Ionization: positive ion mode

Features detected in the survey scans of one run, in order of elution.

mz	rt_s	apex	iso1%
226.957	1045	2.1e1	-
615.578	1045	1.5e1	-
640.681	1045	1.3e1	-
524.507	1046	4.5e1	-
512.515	1046	3.0e1	-
535.498	1046	2.6e1	-
355.287	1046	2.5e1	-
612.635	1046	2.5e1	-
543.431	1046	1.9e1	-
489.334	1046	1.9e1	-
124.085	1046	1.8e1	-
304.974	1046	1.5e1	-
540.429	1046	1.3e1	-
182.191	1046	4.8e1	-
617.566	1046	3.5e1	-
619.590	1046	3.0e1	-
473.336	1046	2.6e1	-
704.699	1046	2.6e1	-
584.490	1046	2.5e1	-
521.478	1046	2.2e1	-
732.531	1046	1.4e1	-
459.327	1047	1.7e1	-
554.562	1047	4.4e1	-
536.511	1047	4.3e1	-
647.606	1047	3.3e1	-
551.526	1047	3.2e1	-
642.581	1047	3.0e1	-
690.683	1047	2.8e1	-
528.410	1047	2.1e1	-
391.280	1047	1.9e1	-
494.464	1047	1.9e1	-
520.487	1047	1.8e1	-
673.646	1047	1.7e1	-
699.212	1047	1.6e1	-
676.666	1048	4.3e1	-
217.110	1048	3.8e1	-
607.572	1048	3.3e1	-
704.691	1048	2.5e1	-
631.590	1048	2.2e1	-
675.655	1048	2.0e1	-
478.415	1048	1.6e1	-
477.399	1048	8.7e0	-
721.495	1048	2.1e1	-
366.325	1048	1.8e1	-
684.198	1049	3.6e1	-
522.497	1049	3.2e1	-
635.630	1049	3.2e1	-
399.305	1049	3.0e1	-
586.521	1049	2.8e1	-
597.601	1049	2.7e1	-
537.513	1049	2.6e1	-
556.579	1049	2.6e1	-
587.526	1049	2.5e1	-
545.474	1049	2.1e1	-
424.363	1049	1.8e1	-
729.585	1049	1.5e1	-
504.448	1049	1.5e1	-
512.415	1049	1.4e1	-
182.187	1049	4.9e1	-
820.587	1049	4.1e1	-
726.454	1049	3.9e1	-
834.458	1049	3.0e1	-
595.599	1049	2.9e1	-
712.658	1049	2.5e1	-
698.655	1049	1.7e1	-
821.553	1050	4.6e1	-
725.418	1050	3.4e1	-
487.347	1050	2.8e1	-
679.689	1050	1.8e1	-
726.674	1050	1.6e1	-
598.614	1050	1.6e1	-
528.401	1050	1.5e1	-
730.717	1050	1.4e1	-
666.694	1050	2.6e1	-
523.492	1050	2.6e1	-
682.616	1050	1.7e1	-
105.957	1050	1.5e1	-
136.022	1050	1.2e1	-
539.537	1051	3.4e1	-
385.294	1051	3.2e1	-
579.564	1051	4.5e1	-
609.611	1051	4.4e1	-
548.511	1051	4.3e1	-
562.523	1051	4.2e1	-
663.460	1051	4.1e1	-
688.665	1051	4.0e1	-
574.515	1051	3.7e1	-
705.519	1051	3.5e1	-
605.581	1051	3.4e1	-
535.477	1051	3.4e1	-
603.551	1051	3.0e1	-
570.473	1051	2.5e1	-
687.669	1051	1.7e1	-
675.509	1051	1.7e1	-
638.631	1052	4.6e1	-
588.538	1052	4.1e1	-
401.287	1052	3.8e1	-
549.516	1052	3.1e1	-
102.130	1052	3.1e1	-
587.505	1052	2.7e1	-
